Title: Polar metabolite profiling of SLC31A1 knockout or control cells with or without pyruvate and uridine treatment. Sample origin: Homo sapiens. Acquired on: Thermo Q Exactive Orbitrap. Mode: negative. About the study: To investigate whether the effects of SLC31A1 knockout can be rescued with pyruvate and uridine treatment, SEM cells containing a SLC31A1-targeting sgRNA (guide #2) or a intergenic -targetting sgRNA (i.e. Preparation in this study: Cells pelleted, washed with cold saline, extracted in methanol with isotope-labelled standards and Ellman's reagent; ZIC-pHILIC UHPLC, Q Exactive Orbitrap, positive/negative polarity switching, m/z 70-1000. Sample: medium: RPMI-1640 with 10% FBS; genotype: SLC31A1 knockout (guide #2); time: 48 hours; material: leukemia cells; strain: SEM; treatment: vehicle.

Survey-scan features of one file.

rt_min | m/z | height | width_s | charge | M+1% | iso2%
7.31 | 784.155 | 1.1e5 | 10 | - | - | -
7.31 | 366.971 | 9.9e4 | 10 | - | - | -
7.31 | 253.003 | 9.7e4 | 15 | - | - | -
7.31 | 503.086 | 8.9e4 | 21 | - | - | -
7.31 | 227.202 | 8.3e4 | 16 | - | - | -
7.33 | 164.989 | 4.1e5 | 43 | - | - | -
7.33 | 125.007 | 1.5e5 | 55 | - | - | -
7.33 | 171.139 | 8.8e4 | 9 | - | - | -
7.33 | 168.013 | 8.3e4 | 6 | - | - | -
7.35 | 531.117 | 5.2e5 | 28 | - | - | -
7.35 | 374.079 | 3.0e5 | 19 | - | - | -
7.35 | 320.044 | 2.3e5 | 13 | - | - | -
7.35 | 425.058 | 1.8e5 | 21 | - | - | -
7.35 | 530.121 | 1.3e5 | 23 | - | - | -
7.36 | 218.036 | 8.8e5 | 19 | - | - | -
7.36 | 112.988 | 7.1e5 | 13 | - | - | -
7.36 | 170.994 | 4.7e5 | 22 | - | - | -
7.36 | 220.035 | 2.5e5 | 13 | - | - | -
7.36 | 406.044 | 2.3e5 | 20 | - | - | -
7.36 | 221.031 | 2.2e5 | 36 | - | - | -
7.36 | 166.054 | 1.6e5 | 40 | - | - | -
7.36 | 251.041 | 1.3e5 | 12 | - | - | -
7.36 | 130.051 | 9.9e4 | 16 | - | - | -
7.36 | 225.004 | 9.6e4 | 9 | - | - | -
7.36 | 139.005 | 9.1e4 | 12 | - | - | -
7.36 | 405.047 | 8.7e4 | 13 | - | - | -
7.36 | 471.100 | 8.5e4 | 24 | - | - | -
7.38 | 206.031 | 1.3e6 | 30 | - | - | -
7.38 | 71.014 | 4.9e5 | 24 | - | - | -
7.38 | 83.014 | 3.8e5 | 57 | - | - | -
7.38 | 351.012 | 3.1e5 | 59 | - | - | -
7.38 | 183.000 | 2.4e5 | 42 | - | - | -
7.38 | 241.036 | 1.5e5 | 24 | - | - | -
7.38 | 197.977 | 1.4e5 | 10 | - | - | -
7.38 | 140.035 | 1.4e5 | 33 | - | - | -
7.38 | 195.030 | 9.5e4 | 12 | - | - | -
7.38 | 285.025 | 7.5e4 | 4 | - | - | -
7.40 | 398.059 | 8.6e4 | 28 | - | - | -
7.41 | 111.009 | 1.4e6 | 39 | - | - | -
7.41 | 87.009 | 1.1e6 | 30 | - | - | -
7.41 | 149.046 | 7.2e5 | 18 | - | - | -
7.41 | 102.020 | 3.8e5 | 49 | - | - | -
7.41 | 229.036 | 2.6e5 | 24 | - | - | -
7.41 | 137.025 | 1.8e5 | 54 | - | - | -
7.41 | 575.108 | 1.7e5 | 20 | - | - | -
7.41 | 593.119 | 1.2e5 | 21 | - | - | -
7.41 | 233.067 | 1.0e5 | 14 | - | - | -
7.41 | 125.002 | 7.9e4 | 11 | - | - | -
7.41 | 219.015 | 7.8e4 | 12 | - | - | -
7.43 | 324.066 | 4.2e5 | 27 | - | - | -
7.43 | 479.085 | 3.1e5 | 22 | - | - | -
7.43 | 476.086 | 3.0e5 | 21 | - | - | -
7.43 | 325.998 | 2.0e5 | 18 | - | - | -
7.43 | 474.087 | 1.8e5 | 21 | - | - | -
7.43 | 199.991 | 1.7e5 | 42 | - | - | -
7.43 | 330.047 | 1.3e5 | 19 | - | - | -
7.43 | 475.091 | 1.2e5 | 16 | - | - | -
7.43 | 505.104 | 8.2e4 | 24 | - | - | -
7.43 | 263.058 | 8.0e4 | 15 | - | - | -
7.43 | 515.089 | 8.0e4 | 25 | - | - | -
7.43 | 171.103 | 7.6e4 | 14 | - | - | -
7.45 | 437.074 | 1.1e5 | 27 | - | - | -
7.45 | 478.099 | 7.8e4 | 24 | - | - | -
7.46 | 229.987 | 1.2e6 | 6 | - | - | -
7.46 | 790.943 | 8.8e5 | 4 | - | - | -
7.46 | 308.981 | 5.4e5 | 5 | 1 | 14 | -
7.46 | 276.988 | 5.2e5 | 4 | - | - | -
7.46 | 586.993 | 5.2e5 | 3 | - | - | -
7.46 | 366.996 | 4.0e5 | 22 | - | - | -
7.46 | 260.993 | 3.4e5 | 4 | - | - | -
7.46 | 362.994 | 2.7e5 | 4 | - | - | -
7.46 | 275.980 | 2.3e5 | 3 | - | - | -
7.46 | 273.977 | 2.0e5 | 4 | - | - | -
7.46 | 219.176 | 1.8e5 | 34 | - | - | -
7.46 | 303.975 | 1.8e5 | 4 | - | - | -
7.46 | 416.947 | 1.8e5 | 6 | - | - | -
7.46 | 228.013 | 1.4e5 | 6 | - | - | -
7.46 | 419.064 | 1.4e5 | 15 | - | - | -
7.46 | 261.980 | 1.3e5 | 3 | - | - | -
7.46 | 212.003 | 1.3e5 | 31 | - | - | -
7.46 | 395.174 | 1.2e5 | 6 | - | - | -
7.46 | 341.975 | 1.2e5 | 12 | - | - | -
7.46 | 351.979 | 1.2e5 | 6 | - | - | -
7.46 | 251.998 | 9.2e4 | 18 | - | - | -
7.46 | 135.945 | 8.8e4 | 6 | - | - | -
7.46 | 224.003 | 8.3e4 | 15 | - | - | -
7.46 | 321.986 | 8.1e4 | 4 | - | - | -
7.46 | 679.021 | 8.1e4 | 4 | - | - | -
7.48 | 162.041 | 7.7e5 | 39 | - | - | -
7.48 | 382.064 | 3.2e5 | 17 | - | - | -
7.48 | 127.999 | 2.4e5 | 46 | - | - | -
7.48 | 153.990 | 1.5e5 | 21 | - | - | -
7.48 | 394.987 | 1.5e5 | 6 | - | - | -
7.48 | 139.006 | 1.3e5 | 8 | - | - | -
7.48 | 325.067 | 1.1e5 | 17 | - | - | -
7.48 | 176.028 | 9.0e4 | 16 | - | - | -
7.48 | 388.089 | 8.4e4 | 21 | - | - | -
7.48 | 132.030 | 8.3e4 | 9 | - | - | -
7.48 | 181.014 | 7.8e4 | 14 | - | - | -
7.50 | 364.054 | 1.3e5 | 23 | - | - | -
7.51 | 350.976 | 6.8e5 | 6 | - | - | -
7.51 | 76.970 | 3.9e5 | 37 | - | - | -
7.51 | 323.044 | 2.6e5 | 16 | - | - | -
7.51 | 272.944 | 1.5e5 | 11 | - | - | -
7.51 | 505.065 | 1.3e5 | 18 | - | - | -
7.51 | 151.996 | 1.2e5 | 15 | - | - | -
7.51 | 145.051 | 1.2e5 | 21 | - | - | -
7.53 | 403.062 | 2.6e5 | 18 | - | - | -
7.53 | 523.075 | 1.3e5 | 16 | - | - | -
7.53 | 218.031 | 3.3e5 | 36 | - | - | -
7.53 | 93.035 | 1.8e5 | 33 | - | - | -
7.53 | 154.004 | 1.7e5 | 12 | - | - | -
7.53 | 304.048 | 1.6e5 | 15 | - | - | -
7.53 | 390.049 | 1.6e5 | 21 | - | - | -
7.53 | 270.946 | 1.5e5 | 10 | - | - | -
7.53 | 118.015 | 1.4e5 | 40 | - | - | -
7.53 | 408.059 | 1.4e5 | 11 | - | - | -
7.53 | 256.237 | 1.3e5 | 46 | - | - | -
7.53 | 405.086 | 1.2e5 | 15 | - | - | -
7.53 | 293.069 | 1.2e5 | 5 | - | - | -
7.53 | 460.092 | 1.1e5 | 11 | - | - | -
7.53 | 170.010 | 1.0e5 | 20 | - | - | -
7.53 | 136.994 | 9.7e4 | 12 | - | - | -
7.53 | 407.063 | 8.2e4 | 5 | - | - | -
7.56 | 91.022 | 2.3e5 | 40 | - | - | -
7.56 | 143.108 | 1.7e5 | 52 | - | - | -
7.56 | 96.977 | 1.3e5 | 33 | - | - | -
7.56 | 571.077 | 1.2e5 | 13 | 1 | 20 | -
7.56 | 109.029 | 1.1e5 | 11 | - | - | -
7.56 | 381.032 | 9.6e4 | 24 | - | - | -
7.56 | 134.025 | 8.3e4 | 6 | - | - | -
7.58 | 361.078 | 2.8e5 | 68 | - | - | -
7.58 | 165.020 | 2.6e5 | 40 | - | - | -
7.58 | 262.057 | 2.2e5 | 20 | - | - | -
7.58 | 445.100 | 1.5e5 | 24 | - | - | -
7.58 | 155.035 | 1.3e5 | 8 | - | - | -
7.58 | 272.089 | 1.2e5 | 20 | - | - | -
7.58 | 200.986 | 8.6e4 | 8 | - | - | -
7.58 | 382.984 | 8.2e4 | 20 | - | - | -
7.61 | 95.980 | 2.2e5 | 33 | - | - | -
7.61 | 301.057 | 1.5e5 | 21 | - | - | -
7.61 | 349.059 | 1.2e5 | 33 | - | - | -
7.61 | 381.079 | 1.2e5 | 21 | - | - | -
7.63 | 419.085 | 3.3e5 | 23 | - | - | -
7.63 | 433.080 | 1.4e6 | 14 | 1 | 17 | -
7.63 | 80.965 | 1.2e6 | 42 | - | - | -
7.63 | 391.089 | 7.3e5 | 23 | 1 | 14 | -
7.63 | 276.041 | 5.4e5 | 17 | - | - | -
7.63 | 110.025 | 2.7e5 | 52 | - | - | -
7.63 | 189.052 | 2.2e5 | 37 | - | - | -
7.63 | 375.057 | 2.0e5 | 24 | - | - | -
7.63 | 333.083 | 1.8e5 | 33 | - | - | -
7.63 | 234.062 | 1.6e5 | 15 | - | - | -
7.63 | 362.079 | 1.5e5 | 7 | - | - | -
7.63 | 229.959 | 1.5e5 | 11 | - | - | -
7.63 | 116.983 | 1.1e5 | 9 | - | - | -
7.63 | 475.055 | 1.1e5 | 11 | - | - | -
7.63 | 153.946 | 8.3e4 | 8 | - | - | -
7.63 | 164.057 | 8.3e4 | 8 | - | - | -
7.63 | 494.083 | 8.1e4 | 14 | - | - | -
7.63 | 348.039 | 7.7e4 | 5 | - | - | -
7.63 | 309.083 | 7.5e4 | 12 | - | - | -
7.63 | 192.052 | 7.5e4 | 11 | - | - | -
7.63 | 360.094 | 7.3e4 | 14 | - | - | -
7.66 | 381.049 | 8.3e5 | 14 | 1 | 10 | -
7.66 | 389.073 | 5.8e5 | 27 | - | - | -
7.66 | 362.042 | 5.5e5 | 12 | - | - | -
7.66 | 362.055 | 5.0e5 | 12 | - | - | -
7.66 | 363.075 | 4.4e5 | 9 | 1 | 12 | -
7.66 | 327.048 | 3.9e5 | 9 | - | - | -
7.66 | 477.070 | 3.4e5 | 15 | 1 | 22 | -
7.66 | 432.084 | 3.3e5 | 12 | - | - | -
7.66 | 276.988 | 3.1e5 | 3 | - | - | -
7.66 | 86.025 | 2.9e5 | 39 | - | - | -
7.66 | 378.050 | 2.9e5 | 12 | 1 | 17 | 75
7.66 | 495.080 | 2.7e5 | 8 | 1 | 19 | -
7.66 | 380.065 | 2.5e5 | 9 | - | - | -
7.66 | 331.049 | 2.0e5 | 27 | - | - | -
7.66 | 179.056 | 1.7e5 | 27 | - | - | -
7.66 | 351.075 | 1.6e5 | 11 | - | - | -
7.66 | 192.040 | 1.6e5 | 21 | - | - | -
7.66 | 379.069 | 1.6e5 | 5 | - | - | -
7.66 | 173.046 | 1.5e5 | 15 | - | - | -
7.66 | 153.991 | 1.3e5 | 12 | - | - | -
7.66 | 345.028 | 1.3e5 | 14 | - | - | -
7.66 | 115.076 | 1.2e5 | 18 | - | - | -
7.66 | 275.980 | 1.2e5 | 5 | - | - | -
7.66 | 465.070 | 1.1e5 | 12 | - | - | -
7.66 | 476.073 | 1.0e5 | 12 | - | - | -
7.66 | 421.080 | 8.8e4 | 12 | - | - | -
7.66 | 245.040 | 8.0e4 | 18 | - | - | -
7.66 | 420.088 | 7.7e4 | 18 | - | - | -
7.66 | 109.029 | 7.6e4 | 6 | - | - | -
7.68 | 395.064 | 1.4e5 | 12 | - | - | -
7.68 | 255.063 | 1.3e5 | 15 | - | - | -
7.68 | 191.056 | 5.0e5 | 15 | - | - | -
7.68 | 402.992 | 1.4e5 | 18 | 1 | 15 | -
7.68 | 262.018 | 1.1e5 | 12 | - | - | -
7.68 | 199.025 | 9.9e4 | 9 | - | - | -
7.68 | 154.048 | 7.9e4 | 17 | - | - | -
